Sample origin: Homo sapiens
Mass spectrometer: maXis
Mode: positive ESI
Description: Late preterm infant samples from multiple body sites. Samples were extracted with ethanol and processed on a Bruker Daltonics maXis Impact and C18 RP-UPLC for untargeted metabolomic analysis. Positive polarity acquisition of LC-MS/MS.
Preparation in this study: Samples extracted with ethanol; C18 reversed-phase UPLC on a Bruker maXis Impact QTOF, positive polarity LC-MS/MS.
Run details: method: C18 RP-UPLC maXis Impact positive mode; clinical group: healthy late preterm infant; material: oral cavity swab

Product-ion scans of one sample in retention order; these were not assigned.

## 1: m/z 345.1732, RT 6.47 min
mass;RA
105.0313;100
163.0713;79
345.1726;78
289.1099;28
164.0740;9
233.0513;8
215.0403;6
106.0338;5
290.1132;3

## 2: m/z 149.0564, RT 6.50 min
mass;RA
105.0331;100
95.0484;32
149.0569;19
77.0382;14
106.0364;8

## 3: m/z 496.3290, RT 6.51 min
mass;RA
184.0690;100
496.3320;23
104.1052;20
185.0727;8
261.1043;6
313.2655;6
124.9972;5
478.3192;4
86.0956;4
258.1023;3

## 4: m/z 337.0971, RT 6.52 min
mass;RA
337.0966;100
105.0325;8
215.0189;6
335.1798;5
149.0552;5
106.0357;3
93.0684;3
137.0937;2

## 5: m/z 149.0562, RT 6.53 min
mass;RA
105.0329;100
95.0468;24
77.0382;21
149.0549;14
106.0348;7

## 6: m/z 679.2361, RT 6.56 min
mass;RA
337.0966;100
365.1275;69
338.0999;20
366.1315;16

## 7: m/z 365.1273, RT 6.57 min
mass;RA
365.1276;100
105.0315;22
215.0176;5
163.0711;4
106.0345;4
197.0068;3
178.9971;2
160.9873;1
164.0760;1

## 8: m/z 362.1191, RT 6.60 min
mass;RA
105.0313;100
163.0712;73
215.0165;14
197.0073;8
106.0345;8
164.0748;7
178.9962;5

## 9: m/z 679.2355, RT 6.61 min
mass;RA
337.0965;100
365.1272;60
338.0995;18
366.1303;13
335.2115;4
676.8899;3
676.3875;3

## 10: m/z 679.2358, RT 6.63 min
mass;RA
337.0962;100
365.1273;67
338.1000;19
366.1301;15
676.3865;7
676.8880;6
335.2119;3
677.3927;3

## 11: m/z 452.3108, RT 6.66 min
mass;RA
155.0664;100
163.1287;33
157.0815;29
145.1180;27
89.0581;26
317.1879;21
173.0756;15
111.0413;13
295.0656;11
217.1001;11
255.1542;10
156.0679;10
101.0936;9
107.0681;9
105.0315;8
261.1255;8
164.1324;4
331.1395;4
318.1889;4
273.1617;4
449.2761;4
149.0541;3
154.0821;3
163.0691;3
449.2471;3
83.0471;3
158.0860;3
174.0773;3

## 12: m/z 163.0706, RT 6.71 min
mass;RA
105.0324;100
95.0471;32
77.0378;22
106.0357;8

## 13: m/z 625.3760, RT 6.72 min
mass;RA
625.3761;100
622.0124;78
623.0154;19
539.9913;9
477.9765;3
558.0018;3

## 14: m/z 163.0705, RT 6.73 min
mass;RA
105.0325;100
95.0472;31
77.0380;24
106.0356;9

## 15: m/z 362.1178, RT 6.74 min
mass;RA
105.0309;100
163.0705;96
215.0163;15
164.0739;12
197.0060;9
106.0343;9
178.9966;5

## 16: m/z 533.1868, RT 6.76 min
mass;RA
163.0704;100
105.0308;82
503.1243;75
362.1178;72
399.1003;48
301.1008;27
521.1339;25
504.1273;24
149.0554;17
215.0161;13
381.0908;13
164.0737;13
400.1037;11
363.1201;8
522.1379;8
106.0342;7
197.0058;7
505.1283;4
178.9960;4
319.0398;4
240.0838;4
382.0945;3

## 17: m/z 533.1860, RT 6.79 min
mass;RA
163.0702;100
105.0306;81
362.1170;80
503.1234;80
399.0993;49
301.1001;31
521.1331;30
504.1263;26
149.0552;16
400.1024;12
381.0900;12
215.0160;11
164.0735;11
522.1364;9
319.0391;9
363.1197;9
197.0057;7
106.0340;6
261.0699;6
505.1277;6
178.9957;4
249.0879;4
209.0576;4
240.0835;3
382.0927;3

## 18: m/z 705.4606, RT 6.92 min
mass;RA
133.0876;100
247.2088;54
89.0619;46
177.1140;46
702.4254;45
291.2359;41
365.1420;36
702.9285;33
121.0666;31
124.0827;25
102.0696;22
165.0928;20
703.4292;17
155.1012;16
146.0960;15
147.0821;13
87.0465;11
248.2118;10
221.1407;10
166.0941;10
292.2397;9
144.0794;9
149.0976;9
407.2097;8
366.1444;8
80.0572;7
175.0994;7
451.2352;7

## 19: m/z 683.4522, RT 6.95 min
mass;RA
133.0892;100
680.4203;62
89.0628;60
247.2114;55
680.9205;49
177.1162;43
291.2386;41
121.0678;37
124.0839;25
681.4236;25
165.0950;21
102.0710;20
147.0840;17
155.1025;15
146.0975;14
87.0474;12
144.0808;11
248.2140;11
85.1043;10
221.1436;10
451.2420;9
166.0953;9
407.2142;9
292.2424;8
131.0731;8
149.0986;7
681.9245;7
495.2682;7

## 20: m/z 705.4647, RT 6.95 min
mass;RA
133.0892;100
702.4319;64
247.2115;56
89.0625;55
702.9347;50
177.1164;50
291.2386;41
121.0676;33
703.4352;25
124.0843;24
165.0944;20
102.0704;18
147.0841;16
365.1448;16
155.1029;16
146.0973;14
144.0806;13
166.0950;13
248.2153;13
87.0475;12
221.1432;11
451.2410;10
407.2145;10
149.0988;10
292.2427;9
495.2693;9
703.9355;8
131.0734;8

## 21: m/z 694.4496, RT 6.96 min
mass;RA
133.0890;100
247.2113;65
291.2390;59
89.0628;58
177.1161;53
451.2419;41
144.0808;38
407.2130;37
495.2688;28
121.0672;26
166.0948;25
165.0948;23
147.0833;19
221.1435;18
363.1861;14
248.2155;14
188.1075;13
452.2444;12
87.0473;11
292.2425;11
149.0996;11
85.1041;10
691.4138;9
539.2965;9
496.2733;9
273.2282;9
155.1030;9
175.1017;9

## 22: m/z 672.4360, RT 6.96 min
mass;RA
133.0891;100
89.0628;62
247.2109;61
177.1164;50
291.2389;48
451.2408;38
407.2143;34
144.0802;29
495.2697;27
121.0678;24
166.0943;19
165.0948;18
147.0837;16
221.1435;14
363.1874;14
248.2146;13
85.1043;12
149.0990;11
188.1071;10
87.0472;10
539.2972;10
175.1004;9
452.2463;9
131.0737;9
292.2420;8
124.0831;8
669.4001;8
408.2187;7

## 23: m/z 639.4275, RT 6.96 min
mass;RA
133.0891;100
636.3914;80
247.2109;58
636.8933;55
89.0629;53
121.0676;43
177.1162;41
291.2391;32
637.3951;27
165.0946;23
124.0841;22
102.0708;21
147.0836;16
155.1029;15
146.0976;12
87.0471;11
248.2142;11
144.0807;11
166.0953;10
221.1433;10
407.2136;10
451.2403;9
80.0579;9
637.8939;8
85.1042;8
292.2430;8
131.0734;7
73.0320;7

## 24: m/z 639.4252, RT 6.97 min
mass;RA
133.0894;100
636.3936;88
247.2122;61
89.0629;60
636.8943;60
121.0682;52
177.1168;41
291.2396;35
637.3961;33
124.0842;23
165.0951;23
102.0709;21
147.0847;19
155.1031;13
144.0813;11
85.1045;11
146.0978;11
451.2433;10
248.2150;10
407.2153;10
87.0469;10
166.0957;10
495.2698;10
637.8981;10
149.0993;9
221.1446;9
80.0579;8
73.0319;8

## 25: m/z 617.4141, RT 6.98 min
mass;RA
614.3798;100
133.0894;96
614.8817;68
247.2121;61
89.0631;58
121.0680;54
177.1169;44
291.2393;35
615.3821;28
165.0950;24
124.0840;24
102.0708;22
147.0840;21
155.1034;15
540.0225;14
451.2417;13
144.0810;12
248.2156;11
407.2141;11
615.8841;11
87.0472;10
146.0982;10
73.0320;9
85.1044;9
80.0581;9
166.0964;9
149.0990;8
221.1452;8

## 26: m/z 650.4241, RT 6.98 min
mass;RA
133.0894;100
247.2121;60
89.0632;56
291.2399;46
177.1163;44
451.2434;41
407.2144;33
144.0806;30
121.0684;29
184.0779;25
495.2700;25
147.0846;20
166.0946;20
165.0946;17
363.1868;14
221.1444;14
85.1045;11
452.2481;11
337.1126;10
292.2426;10
149.0996;10
539.2972;10
188.1083;10
163.1161;9
248.2153;8
496.2733;8
647.3950;8
87.0477;7

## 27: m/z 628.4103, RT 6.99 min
mass;RA
133.0897;100
247.2122;70
89.0630;57
177.1165;46
291.2394;40
451.2434;39
407.2147;34
121.0678;33
144.0809;30
495.2702;27
165.0949;20
166.0948;19
147.0833;16
85.1046;14
363.1896;14
292.2441;13
221.1452;13
452.2463;12
149.0992;12
248.2149;12
87.0480;11
539.3009;11
188.1081;11
134.0934;10
131.0734;10
625.3796;9
408.2190;8
163.1148;8

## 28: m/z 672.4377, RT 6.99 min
mass;RA
133.0893;100
89.0631;58
247.2125;51
177.1169;48
291.2397;40
121.0678;31
451.2435;29
407.2139;29
144.0813;28
495.2724;22
147.0848;21
166.0949;20
165.0947;19
669.4058;13
149.1005;13
363.1889;13
221.1434;12
188.1081;11
87.0468;11
539.2982;10
647.3854;10
292.2414;10
248.2154;10
131.0742;9
85.1047;9
163.1164;9
452.2463;8
669.9063;7

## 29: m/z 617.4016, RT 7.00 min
mass;RA
614.3775;100
133.0892;79
614.8815;65
89.0630;57
247.2118;54
121.0680;45
177.1159;34
615.3810;32
291.2380;27
540.0195;26
102.0711;21
147.0844;19
124.0845;18
165.0947;17
319.2332;15
144.0806;14
451.2427;13
407.2152;12
495.2712;11
248.2139;10
87.0469;10
149.0996;10
85.1036;10
155.1040;10
478.0030;10
166.0950;9
558.0294;9
80.0581;8

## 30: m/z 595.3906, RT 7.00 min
mass;RA
592.3635;100
133.0894;71
592.8657;62
121.0677;47
247.2115;42
89.0628;41
177.1161;32
593.3670;31
291.2394;25
102.0708;19
147.0841;17
165.0953;16
124.0840;16
451.2435;13
144.0802;11
166.0953;10
149.0992;10
407.2139;10
85.1041;8
495.2694;8
248.2152;8
146.0973;8
87.0475;8
593.8695;7
155.1038;7
221.1433;6
80.0577;6
163.1160;6
